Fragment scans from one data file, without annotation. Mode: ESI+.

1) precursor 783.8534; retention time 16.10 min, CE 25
m/z 84.078 ... 87 / 86.094 ... 81 / 120.078 ... 120 / 129.100 ... 999 / 130.103 ... 44 / 226.117 ... 147 / 229.152 ... 46 / 240.132 ... 145 / 244.127 ... 158 / 258.143 ... 59 / 281.111 ... 114 / 355.159 ... 65 / 373.170 ... 44 / 409.207 ... 140 / 538.250 ... 51 / 717.335 ... 64 / 717.835 ... 45 / 783.853 ... 376

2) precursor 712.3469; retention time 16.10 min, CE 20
m/z 215.139 ... 90 / 225.123 ... 22 / 243.134 ... 39 / 703.840 ... 24 / 707.844 ... 361 / 708.095 ... 534 / 708.345 ... 408 / 708.596 ... 256 / 708.846 ... 123 / 709.095 ... 50 / 712.347 ... 999

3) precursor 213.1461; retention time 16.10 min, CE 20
m/z 83.021 ... 115 / 84.959 ... 397 / 88.952 ... 122 / 89.059 ... 165 / 102.970 ... 121 / 125.986 ... 133 / 131.930 ... 292 / 131.974 ... 77 / 133.086 ... 85 / 143.997 ... 255 / 148.943 ... 98 / 149.940 ... 939 / 149.961 ... 183 / 166.987 ... 137 / 167.951 ... 85 / 167.971 ... 164 / 172.956 ... 76 / 172.977 ... 164 / 173.001 ... 306 / 190.988 ... 120 / 195.123 ... 97 / 213.146 ... 999

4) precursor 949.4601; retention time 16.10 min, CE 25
m/z 101.071 ... 44 / 166.053 ... 30 / 215.139 ... 70 / 529.231 ... 28 / 645.849 ... 32 / 646.350 ... 27 / 714.322 ... 34 / 783.386 ... 31 / 851.764 ... 45 / 894.445 ... 78 / 894.779 ... 126 / 895.114 ... 61 / 895.451 ... 38 / 928.127 ... 195 / 928.461 ... 302 / 928.796 ... 201 / 929.130 ... 61 / 943.457 ... 112 / 943.789 ... 197 / 944.123 ... 174 / 944.457 ... 101 / 949.459 ... 999

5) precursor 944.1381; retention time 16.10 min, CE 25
m/z 101.071 ... 126 / 166.054 ... 230 / 215.139 ... 199 / 277.086 ... 136 / 295.096 ... 96 / 317.078 ... 127 / 503.142 ... 87 / 645.849 ... 214 / 646.350 ... 126 / 710.370 ... 164 / 710.872 ... 151 / 766.912 ... 151 / 767.414 ... 136 / 830.942 ... 92 / 922.805 ... 205 / 923.139 ... 288 / 923.474 ... 236 / 938.135 ... 96 / 938.466 ... 200 / 938.800 ... 182 / 939.133 ... 110 / 944.138 ... 999

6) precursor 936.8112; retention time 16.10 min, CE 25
m/z 70.066 ... 94 / 101.071 ... 124 / 166.054 ... 999 / 213.087 ... 159 / 215.139 ... 194 / 259.075 ... 121 / 277.086 ... 623 / 295.096 ... 426 / 406.128 ... 98 / 481.160 ... 200 / 645.849 ... 167 / 646.351 ... 108 / 691.297 ... 183 / 710.371 ... 99 / 882.130 ... 140 / 882.464 ... 112 / 915.478 ... 89 / 915.813 ... 144 / 916.147 ... 112 / 931.142 ... 128 / 931.476 ... 113 / 936.811 ... 410

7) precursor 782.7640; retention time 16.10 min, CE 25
m/z 70.066 ... 101 / 86.097 ... 61 / 129.103 ... 123 / 185.092 ... 43 / 215.139 ... 61 / 229.155 ... 999 / 230.158 ... 105 / 316.187 ... 186 / 597.330 ... 48 / 645.849 ... 64 / 646.351 ... 46 / 710.370 ... 43 / 776.760 ... 44 / 777.094 ... 60 / 777.427 ... 42 / 782.764 ... 527

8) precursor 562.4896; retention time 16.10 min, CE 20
m/z 56.050 ... 154 / 74.024 ... 96 / 75.027 ... 86 / 84.045 ... 194 / 86.097 ... 71 / 101.071 ... 54 / 102.055 ... 711 / 166.053 ... 999 / 167.057 ... 55 / 187.072 ... 114 / 197.129 ... 109 / 213.087 ... 65 / 215.139 ... 117 / 225.124 ... 59 / 277.085 ... 271 / 295.096 ... 100 / 353.182 ... 67 / 546.088 ... 55 / 546.289 ... 101 / 546.489 ... 108 / 546.689 ... 61 / 551.884 ... 61

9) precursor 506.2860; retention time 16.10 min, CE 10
m/z 488.276 ... 13 / 506.286 ... 999

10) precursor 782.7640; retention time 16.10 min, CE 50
m/z 70.065 ... 999 / 84.045 ... 316 / 84.081 ... 406 / 86.097 ... 411 / 101.071 ... 260 / 102.055 ... 102 / 110.072 ... 399 / 129.066 ... 71 / 129.103 ... 370 / 157.098 ... 84 / 185.092 ... 46 / 197.129 ... 124 / 207.150 ... 47 / 213.087 ... 48 / 215.139 ... 214 / 225.124 ... 63 / 229.155 ... 279 / 240.134 ... 75 / 241.082 ... 45 / 242.150 ... 42 / 267.109 ... 66

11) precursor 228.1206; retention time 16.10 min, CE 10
m/z 114.971 ... 66 / 142.991 ... 47 / 144.992 ... 37 / 145.954 ... 35 / 162.007 ... 31 / 163.003 ... 76 / 163.940 ... 70 / 163.965 ... 133 / 181.951 ... 45 / 186.956 ... 589 / 186.981 ... 131 / 204.933 ... 52 / 204.967 ... 121 / 205.019 ... 41 / 222.944 ... 24 / 228.121 ... 999

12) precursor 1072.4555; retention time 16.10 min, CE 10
m/z 407.097 ... 18 / 409.093 ... 8 / 1072.455 ... 999

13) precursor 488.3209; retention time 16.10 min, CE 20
m/z 103.039 ... 5 / 488.320 ... 999

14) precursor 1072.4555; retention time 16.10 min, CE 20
m/z 110.071 ... 17 / 351.177 ... 13 / 379.102 ... 124 / 380.105 ... 19 / 381.098 ... 56 / 407.097 ... 267 / 408.100 ... 49 / 409.092 ... 104 / 410.095 ... 19 / 771.364 ... 162 / 772.365 ... 27 / 784.311 ... 51 / 943.412 ... 13 / 1054.441 ... 18 / 1072.455 ... 999

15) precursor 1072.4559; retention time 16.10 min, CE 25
m/z 110.071 ... 73 / 379.102 ... 261 / 380.105 ... 43 / 381.098 ... 103 / 407.097 ... 144 / 408.099 ... 40 / 409.093 ... 57 / 511.213 ... 50 / 624.295 ... 46 / 655.269 ... 32 / 672.297 ... 76 / 756.316 ... 36 / 771.364 ... 768 / 772.367 ... 121 / 784.312 ... 199 / 785.314 ... 31 / 943.413 ... 33 / 973.387 ... 61 / 1054.444 ... 48 / 1072.455 ... 999

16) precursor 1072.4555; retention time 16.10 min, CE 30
m/z 110.071 ... 86 / 129.102 ... 65 / 311.133 ... 97 / 379.102 ... 199 / 381.098 ... 69 / 407.098 ... 48 / 455.227 ... 45 / 483.221 ... 79 / 511.212 ... 88 / 624.296 ... 100 / 627.274 ... 61 / 655.269 ... 62 / 672.296 ... 460 / 673.298 ... 57 / 756.317 ... 130 / 771.364 ... 999 / 772.367 ... 165 / 784.312 ... 166 / 844.346 ... 49 / 973.387 ... 167 / 1054.442 ... 52 / 1072.454 ... 274

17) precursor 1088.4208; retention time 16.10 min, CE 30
m/z 110.071 ... 177 / 392.124 ... 119 / 438.129 ... 366 / 456.140 ... 241 / 492.140 ... 459 / 527.177 ... 251 / 572.203 ... 151 / 625.229 ... 174 / 640.261 ... 263 / 643.240 ... 179 / 653.224 ... 171 / 670.250 ... 156 / 671.234 ... 190 / 688.261 ... 375 / 768.250 ... 263 / 769.319 ... 307 / 786.261 ... 116 / 787.329 ... 999 / 788.332 ... 153 / 849.310 ... 139 / 867.318 ... 400 / 1070.409 ... 129

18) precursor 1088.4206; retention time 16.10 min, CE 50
m/z 56.965 ... 252 / 232.064 ... 596 / 242.045 ... 999 / 242.081 ... 292 / 243.029 ... 330 / 260.055 ... 691 / 268.060 ... 314 / 281.055 ... 362 / 286.071 ... 367 / 295.071 ... 619 / 299.066 ... 248 / 301.049 ... 247 / 311.066 ... 582 / 313.082 ... 420 / 327.097 ... 259 / 339.061 ... 474 / 369.112 ... 290 / 370.143 ... 460 / 388.154 ... 312 / 392.124 ... 754 / 396.159 ... 288 / 438.130 ... 266

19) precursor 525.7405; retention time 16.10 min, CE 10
m/z 72.081 ... 94 / 118.086 ... 233 / 175.108 ... 241 / 232.129 ... 90 / 289.151 ... 999 / 290.154 ... 102 / 418.193 ... 809 / 419.196 ... 138 / 449.167 ... 91 / 489.230 ... 622 / 490.233 ... 132 / 516.735 ... 65 / 525.740 ... 212

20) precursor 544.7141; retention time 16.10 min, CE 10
m/z 535.709 ... 19 / 536.211 ... 11 / 544.714 ... 999

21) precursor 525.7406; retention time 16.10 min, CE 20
m/z 72.081 ... 721 / 118.086 ... 806 / 120.081 ... 177 / 129.102 ... 152 / 172.072 ... 141 / 175.108 ... 999 / 232.129 ... 218 / 243.145 ... 98 / 271.140 ... 184 / 289.151 ... 891 / 302.098 ... 112 / 354.177 ... 94 / 372.151 ... 93 / 400.182 ... 146 / 403.161 ... 119 / 418.193 ... 540 / 419.196 ... 89 / 431.156 ... 170 / 449.167 ... 98 / 471.220 ... 113 / 489.230 ... 622 / 490.233 ... 122

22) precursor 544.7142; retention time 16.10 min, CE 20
m/z 394.169 ... 16 / 480.193 ... 33 / 480.694 ... 15 / 486.175 ... 20 / 495.180 ... 52 / 495.681 ... 22 / 535.709 ... 225 / 536.210 ... 116 / 536.711 ... 33 / 544.714 ... 999

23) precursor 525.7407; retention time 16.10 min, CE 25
m/z 72.081 ... 842 / 118.086 ... 839 / 120.081 ... 379 / 129.102 ... 260 / 172.072 ... 163 / 175.108 ... 999 / 201.087 ... 90 / 232.129 ... 205 / 243.145 ... 104 / 271.140 ... 185 / 283.104 ... 108 / 284.088 ... 113 / 289.151 ... 520 / 302.098 ... 148 / 320.124 ... 90 / 354.177 ... 107 / 400.183 ... 102 / 403.161 ... 169 / 418.193 ... 241 / 431.156 ... 172 / 471.220 ... 87 / 489.230 ... 296

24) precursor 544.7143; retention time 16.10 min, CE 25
m/z 72.081 ... 72 / 394.168 ... 111 / 394.670 ... 38 / 430.659 ... 23 / 451.682 ... 32 / 480.193 ... 133 / 480.694 ... 55 / 486.174 ... 179 / 486.676 ... 82 / 495.180 ... 236 / 495.681 ... 106 / 496.182 ... 24 / 535.709 ... 551 / 536.209 ... 299 / 536.710 ... 88 / 544.714 ... 999

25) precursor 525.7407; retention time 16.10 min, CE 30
m/z 72.081 ... 999 / 86.097 ... 114 / 102.055 ... 119 / 118.086 ... 859 / 120.081 ... 645 / 129.102 ... 412 / 172.072 ... 174 / 175.108 ... 964 / 201.087 ... 159 / 232.129 ... 176 / 243.145 ... 105 / 261.160 ... 107 / 271.140 ... 185 / 283.104 ... 120 / 284.088 ... 154 / 289.151 ... 301 / 302.098 ... 173 / 354.177 ... 100 / 403.161 ... 182 / 418.193 ... 99 / 431.156 ... 166 / 489.231 ... 130

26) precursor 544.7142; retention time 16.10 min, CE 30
m/z 72.081 ... 554 / 102.055 ... 109 / 120.081 ... 134 / 345.136 ... 82 / 394.169 ... 592 / 394.670 ... 215 / 430.659 ... 237 / 431.160 ... 107 / 451.682 ... 123 / 457.664 ... 91 / 477.169 ... 76 / 480.193 ... 379 / 480.694 ... 163 / 486.174 ... 999 / 486.675 ... 478 / 487.175 ... 128 / 495.180 ... 660 / 495.681 ... 307 / 535.709 ... 895 / 536.209 ... 512 / 536.709 ... 150 / 544.714 ... 759

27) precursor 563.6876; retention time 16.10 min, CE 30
m/z 72.081 ... 297 / 86.096 ... 190 / 89.060 ... 162 / 120.081 ... 299 / 121.084 ... 90 / 133.086 ... 172 / 233.165 ... 85 / 234.168 ... 93 / 413.142 ... 160 / 490.161 ... 224 / 490.662 ... 78 / 499.166 ... 254 / 499.668 ... 87 / 505.147 ... 241 / 514.153 ... 575 / 514.654 ... 191 / 545.678 ... 112 / 546.172 ... 121 / 554.682 ... 755 / 555.182 ... 426 / 555.682 ... 143 / 563.687 ... 999

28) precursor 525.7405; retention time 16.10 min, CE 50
m/z 55.054 ... 51 / 72.081 ... 912 / 84.044 ... 162 / 86.096 ... 257 / 87.055 ... 70 / 88.039 ... 183 / 102.055 ... 209 / 115.050 ... 133 / 118.086 ... 439 / 120.081 ... 999 / 121.084 ... 67 / 127.050 ... 62 / 129.102 ... 401 / 169.061 ... 176 / 172.072 ... 53 / 173.092 ... 79 / 175.108 ... 236 / 198.087 ... 55 / 201.087 ... 83 / 233.165 ... 59 / 235.108 ... 63 / 284.088 ... 122

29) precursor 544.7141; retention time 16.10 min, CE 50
m/z 55.054 ... 70 / 56.049 ... 41 / 72.081 ... 999 / 84.044 ... 644 / 86.096 ... 168 / 88.039 ... 101 / 102.055 ... 342 / 118.086 ... 126 / 120.081 ... 652 / 121.084 ... 42 / 129.102 ... 126 / 141.066 ... 65 / 169.061 ... 85 / 271.100 ... 81 / 295.072 ... 68 / 313.118 ... 70 / 316.124 ... 311 / 322.123 ... 62 / 336.121 ... 70 / 345.136 ... 84 / 402.148 ... 50 / 541.193 ... 44

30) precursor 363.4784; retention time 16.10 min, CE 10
m/z 72.081 ... 406 / 118.086 ... 40 / 342.140 ... 857 / 342.808 ... 109 / 357.809 ... 999 / 358.143 ... 235

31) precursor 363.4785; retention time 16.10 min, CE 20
m/z 55.054 ... 47 / 72.081 ... 999 / 84.045 ... 101 / 118.086 ... 63 / 342.140 ... 281

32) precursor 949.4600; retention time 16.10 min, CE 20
m/z 894.444 ... 8 / 894.780 ... 23 / 928.128 ... 43 / 928.463 ... 55 / 928.794 ... 37 / 929.130 ... 16 / 943.456 ... 31 / 943.790 ... 64 / 944.124 ... 54 / 944.457 ... 39 / 949.460 ... 999

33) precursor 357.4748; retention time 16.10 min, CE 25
m/z 55.054 ... 77 / 72.081 ... 999 / 84.045 ... 150 / 86.096 ... 85 / 90.977 ... 65 / 120.081 ... 120 / 220.934 ... 94 / 286.033 ... 54 / 288.922 ... 45 / 292.927 ... 79 / 333.852 ... 64 / 335.116 ... 47 / 353.127 ... 91

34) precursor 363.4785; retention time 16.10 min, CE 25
m/z 55.054 ... 60 / 72.081 ... 999 / 84.045 ... 164 / 86.097 ... 45 / 118.086 ... 46 / 120.081 ... 67

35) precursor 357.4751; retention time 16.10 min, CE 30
m/z 55.054 ... 88 / 72.081 ... 999 / 73.084 ... 45 / 84.045 ... 186 / 86.096 ... 113 / 90.977 ... 107 / 118.086 ... 40 / 120.081 ... 165 / 163.076 ... 59 / 220.934 ... 95 / 241.002 ... 63 / 292.927 ... 49 / 298.936 ... 45 / 333.852 ... 68 / 353.127 ... 60

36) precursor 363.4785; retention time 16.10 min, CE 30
m/z 55.054 ... 85 / 72.081 ... 999 / 84.045 ... 228 / 86.096 ... 77 / 102.055 ... 51 / 118.086 ... 41 / 120.081 ... 115 / 321.116 ... 77 / 356.118 ... 45

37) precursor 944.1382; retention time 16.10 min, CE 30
m/z 84.045 ... 289 / 86.097 ... 283 / 101.072 ... 698 / 102.055 ... 211 / 110.072 ... 556 / 166.054 ... 581 / 197.129 ... 203 / 213.087 ... 237 / 215.139 ... 999 / 225.124 ... 237 / 243.134 ... 189 / 258.109 ... 179 / 267.109 ... 232 / 277.086 ... 338 / 317.078 ... 196 / 353.182 ... 270 / 371.193 ... 178 / 568.315 ... 207 / 631.852 ... 255 / 645.849 ... 354 / 646.350 ... 230 / 710.371 ... 205

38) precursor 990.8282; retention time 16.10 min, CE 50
m/z 56.050 ... 176 / 70.065 ... 999 / 74.024 ... 191 / 84.045 ... 734 / 84.081 ... 625 / 86.097 ... 684 / 101.071 ... 439 / 102.055 ... 330 / 110.072 ... 782 / 129.066 ... 135 / 129.102 ... 299 / 166.054 ... 312 / 167.082 ... 116 / 183.149 ... 276 / 195.077 ... 152 / 197.129 ... 205 / 213.087 ... 579 / 215.139 ... 351 / 225.124 ... 108 / 241.082 ... 110 / 267.109 ... 114 / 277.085 ... 109

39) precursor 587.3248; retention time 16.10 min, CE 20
m/z 70.065 ... 86 / 86.097 ... 113 / 101.071 ... 78 / 102.055 ... 41 / 197.129 ... 138 / 215.139 ... 247 / 225.124 ... 84 / 229.155 ... 317 / 243.134 ... 106 / 353.182 ... 120 / 505.607 ... 69 / 505.942 ... 55 / 550.049 ... 42 / 578.319 ... 40 / 578.568 ... 73 / 578.818 ... 66 / 582.822 ... 768 / 583.073 ... 999 / 583.323 ... 665 / 583.574 ... 328 / 583.824 ... 120 / 587.325 ... 275

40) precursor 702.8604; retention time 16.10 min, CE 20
m/z 74.024 ... 42 / 75.027 ... 43 / 102.055 ... 58 / 166.054 ... 999 / 167.057 ... 48 / 277.086 ... 280 / 295.096 ... 226 / 481.160 ... 51 / 687.112 ... 50 / 698.358 ... 60 / 698.609 ... 98 / 698.859 ... 80 / 699.110 ... 46 / 702.861 ... 76

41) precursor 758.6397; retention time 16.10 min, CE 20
m/z 184.071 ... 83 / 389.188 ... 9 / 758.639 ... 999

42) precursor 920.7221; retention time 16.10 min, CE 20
m/z 80.944 ... 17 / 134.999 ... 18 / 186.120 ... 41 / 214.115 ... 22 / 333.164 ... 29 / 351.175 ... 99 / 352.178 ... 17 / 438.207 ... 45 / 516.247 ... 52 / 516.748 ... 22 / 707.339 ... 19 / 867.443 ... 15 / 867.694 ... 80 / 867.945 ... 63 / 868.195 ... 44 / 868.448 ... 28 / 916.468 ... 75 / 916.719 ... 89 / 916.964 ... 32 / 917.219 ... 38 / 917.471 ... 25 / 920.722 ... 999

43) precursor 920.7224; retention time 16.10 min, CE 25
m/z 110.070 ... 419 / 129.101 ... 240 / 186.123 ... 517 / 214.118 ... 191 / 225.098 ... 149 / 226.154 ... 138 / 333.166 ... 329 / 351.177 ... 803 / 438.209 ... 246 / 516.248 ... 224 / 707.339 ... 220 / 707.842 ... 125 / 819.916 ... 138 / 867.446 ... 241 / 867.694 ... 444 / 867.945 ... 463 / 868.196 ... 343 / 916.469 ... 266 / 916.719 ... 264 / 916.969 ... 356 / 917.219 ... 155 / 920.723 ... 999

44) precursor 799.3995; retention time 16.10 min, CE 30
m/z 70.062 ... 364 / 72.078 ... 191 / 110.068 ... 801 / 129.100 ... 532 / 186.121 ... 999 / 214.116 ... 168 / 225.096 ... 184 / 226.153 ... 253 / 227.100 ... 156 / 333.165 ... 260 / 351.176 ... 297 / 445.720 ... 814 / 446.222 ... 369 / 664.341 ... 176 / 698.350 ... 163 / 746.121 ... 163 / 746.372 ... 277 / 746.622 ... 258 / 746.873 ... 158 / 788.642 ... 150 / 795.395 ... 146 / 799.398 ... 394

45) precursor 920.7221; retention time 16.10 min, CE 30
m/z 72.077 ... 98 / 84.077 ... 274 / 110.068 ... 999 / 120.077 ... 127 / 129.099 ... 868 / 136.072 ... 213 / 186.121 ... 612 / 214.116 ... 111 / 225.095 ... 297 / 226.152 ... 411 / 333.164 ... 450 / 351.175 ... 597 / 370.242 ... 99 / 438.207 ... 183 / 516.247 ... 169 / 707.340 ... 331 / 707.842 ... 225 / 819.914 ... 163 / 820.416 ... 129 / 867.694 ... 190 / 867.944 ... 149 / 868.195 ... 111

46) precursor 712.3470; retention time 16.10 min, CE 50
m/z 56.050 ... 104 / 70.065 ... 203 / 83.061 ... 56 / 84.045 ... 999 / 84.081 ... 201 / 86.097 ... 933 / 101.071 ... 444 / 102.055 ... 337 / 110.072 ... 611 / 115.087 ... 64 / 129.066 ... 188 / 129.102 ... 135 / 141.066 ... 88 / 170.118 ... 74 / 195.077 ... 55 / 197.129 ... 308 / 213.087 ... 86 / 215.139 ... 363 / 225.123 ... 81 / 241.082 ... 74 / 267.109 ... 61 / 268.141 ... 53

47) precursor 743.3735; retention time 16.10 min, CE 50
m/z 56.050 ... 255 / 70.065 ... 999 / 74.024 ... 382 / 75.027 ... 160 / 84.045 ... 763 / 84.081 ... 572 / 86.097 ... 685 / 101.071 ... 303 / 102.055 ... 447 / 110.072 ... 544 / 129.066 ... 88 / 129.102 ... 264 / 130.050 ... 96 / 149.027 ... 139 / 166.053 ... 465 / 167.082 ... 108 / 183.150 ... 236 / 195.077 ... 155 / 197.129 ... 140 / 213.087 ... 648 / 215.139 ... 251 / 277.085 ... 141

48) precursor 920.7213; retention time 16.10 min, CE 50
m/z 70.063 ... 331 / 72.078 ... 113 / 83.058 ... 60 / 84.042 ... 50 / 84.078 ... 640 / 86.094 ... 153 / 101.069 ... 47 / 110.069 ... 920 / 120.078 ... 278 / 127.084 ... 60 / 129.100 ... 999 / 130.103 ... 51 / 136.073 ... 277 / 141.100 ... 52 / 155.079 ... 70 / 186.122 ... 81 / 219.122 ... 70 / 225.096 ... 96 / 226.153 ... 80 / 255.143 ... 74 / 299.137 ... 53 / 333.165 ... 59

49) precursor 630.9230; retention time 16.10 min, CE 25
m/z 70.065 ... 121 / 84.045 ... 85 / 86.097 ... 301 / 102.055 ... 268 / 129.102 ... 54 / 155.082 ... 243 / 173.092 ... 999 / 174.096 ... 71 / 183.150 ... 77 / 201.087 ... 679 / 202.091 ... 57 / 242.150 ... 74 / 437.181 ... 47 / 481.716 ... 95

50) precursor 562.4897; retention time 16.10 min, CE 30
m/z 56.050 ... 247 / 70.065 ... 440 / 74.024 ... 247 / 75.027 ... 154 / 84.045 ... 694 / 84.081 ... 128 / 86.097 ... 562 / 101.071 ... 282 / 102.055 ... 999 / 129.102 ... 136 / 149.027 ... 110 / 166.053 ... 835 / 183.149 ... 191 / 187.072 ... 123 / 197.129 ... 554 / 211.144 ... 93 / 213.087 ... 319 / 215.139 ... 270 / 225.124 ... 152 / 259.075 ... 88 / 277.086 ... 230 / 353.182 ... 132

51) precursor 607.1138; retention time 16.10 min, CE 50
m/z 70.063 ... 999 / 84.043 ... 304 / 84.079 ... 701 / 86.095 ... 559 / 101.069 ... 89 / 102.053 ... 114 / 110.070 ... 608 / 112.085 ... 65 / 115.085 ... 71 / 129.064 ... 65 / 129.101 ... 487 / 157.096 ... 105 / 167.080 ... 54 / 175.117 ... 70 / 183.148 ... 174 / 185.091 ... 58 / 240.133 ... 79 / 241.081 ... 78 / 246.155 ... 96 / 267.108 ... 75 / 268.139 ... 62 / 502.275 ... 54

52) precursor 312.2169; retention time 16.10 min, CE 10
m/z 230.890 ... 6 / 248.900 ... 32 / 253.143 ... 11 / 266.911 ... 14 / 288.928 ... 11 / 312.217 ... 999

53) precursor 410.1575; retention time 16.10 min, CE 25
m/z 62.058 ... 244 / 80.946 ... 86 / 82.943 ... 61 / 90.975 ... 138 / 149.094 ... 58 / 155.009 ... 254 / 159.079 ... 68 / 173.020 ... 77 / 177.090 ... 276 / 195.100 ... 64 / 212.048 ... 63 / 226.064 ... 72 / 232.927 ... 95 / 235.168 ... 105 / 240.080 ... 55 / 251.127 ... 467 / 254.095 ... 57 / 269.138 ... 999 / 270.142 ... 113 / 331.093 ... 223 / 349.104 ... 71 / 392.147 ... 53

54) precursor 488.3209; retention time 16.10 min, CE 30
m/z 70.065 ... 6 / 80.948 ... 9 / 103.039 ... 9 / 135.003 ... 6 / 488.320 ... 999

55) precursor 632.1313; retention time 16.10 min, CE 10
m/z 631.621 ... 19 / 632.131 ... 579 / 632.331 ... 999 / 632.532 ... 912

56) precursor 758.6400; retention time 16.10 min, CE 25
m/z 184.070 ... 51 / 246.153 ... 25 / 324.664 ... 26 / 516.271 ... 22 / 580.792 ... 28 / 581.295 ... 15 / 624.659 ... 18 / 624.992 ... 12 / 637.337 ... 28 / 637.837 ... 15 / 687.345 ... 15 / 740.880 ... 20 / 741.131 ... 28 / 741.381 ... 19 / 741.632 ... 13 / 751.388 ... 17 / 754.385 ... 35 / 754.635 ... 41 / 754.884 ... 36 / 755.136 ... 34 / 755.386 ... 16 / 758.639 ... 999

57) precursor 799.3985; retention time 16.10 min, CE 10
m/z 795.898 ... 35 / 796.152 ... 18 / 799.398 ... 999

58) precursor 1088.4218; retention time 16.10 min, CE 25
m/z 110.071 ... 71 / 456.140 ... 125 / 492.139 ... 108 / 527.177 ... 140 / 640.261 ... 198 / 643.240 ... 54 / 653.224 ... 67 / 671.234 ... 118 / 688.262 ... 102 / 769.318 ... 119 / 787.329 ... 999 / 788.332 ... 142 / 800.278 ... 65 / 867.320 ... 257 / 885.329 ... 156 / 902.357 ... 52 / 971.340 ... 80 / 1052.399 ... 212 / 1053.401 ... 59 / 1070.409 ... 477 / 1071.409 ... 109 / 1088.419 ... 385

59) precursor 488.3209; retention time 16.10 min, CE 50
m/z 70.065 ... 33 / 80.948 ... 22 / 84.081 ... 10 / 103.039 ... 12 / 110.071 ... 18 / 135.003 ... 17 / 178.228 ... 9 / 221.107 ... 31 / 488.320 ... 999

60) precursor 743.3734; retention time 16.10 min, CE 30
m/z 56.050 ... 104 / 70.065 ... 155 / 74.024 ... 184 / 75.027 ... 125 / 84.045 ... 95 / 86.097 ... 120 / 101.071 ... 73 / 102.055 ... 216 / 129.102 ... 53 / 149.027 ... 71 / 166.053 ... 999 / 167.057 ... 51 / 183.150 ... 108 / 211.145 ... 62 / 213.087 ... 206 / 215.139 ... 126 / 259.075 ... 120 / 277.085 ... 400 / 295.096 ... 130 / 388.118 ... 52 / 397.209 ... 47 / 445.139 ... 75

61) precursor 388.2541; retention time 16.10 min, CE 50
m/z 56.964 ... 92 / 80.946 ... 68 / 84.958 ... 72 / 87.043 ... 54 / 89.059 ... 999 / 130.064 ... 54 / 133.085 ... 75 / 154.041 ... 125 / 176.937 ... 79 / 196.075 ... 100 / 206.048 ... 126 / 287.985 ... 80 / 305.996 ... 98 / 315.980 ... 78 / 333.991 ... 87

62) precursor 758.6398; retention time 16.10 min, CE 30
m/z 110.068 ... 67 / 184.070 ... 185 / 246.153 ... 119 / 324.664 ... 134 / 389.185 ... 72 / 516.271 ... 181 / 516.773 ... 94 / 580.793 ... 172 / 581.293 ... 118 / 630.803 ... 88 / 637.335 ... 128 / 637.837 ... 88 / 687.344 ... 105 / 687.846 ... 76 / 741.131 ... 117 / 741.381 ... 92 / 751.391 ... 79 / 754.385 ... 112 / 754.635 ... 151 / 754.885 ... 131 / 755.134 ... 71 / 758.639 ... 999

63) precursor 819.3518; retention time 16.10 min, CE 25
m/z 86.097 ... 228 / 120.081 ... 999 / 185.129 ... 214 / 187.071 ... 380 / 201.087 ... 253 / 233.165 ... 479 / 235.108 ... 111 / 244.093 ... 112 / 258.108 ... 291 / 261.160 ... 419 / 263.103 ... 119 / 284.088 ... 226 / 298.103 ... 122 / 302.098 ... 288 / 320.124 ... 248 / 332.197 ... 184 / 341.109 ... 102 / 355.125 ... 152 / 359.120 ... 216 / 403.161 ... 178 / 421.172 ... 139 / 470.151 ... 154

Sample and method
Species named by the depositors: Homo sapiens
Title: Recurrent unidentified spectra of human plasma (consensus spectra)
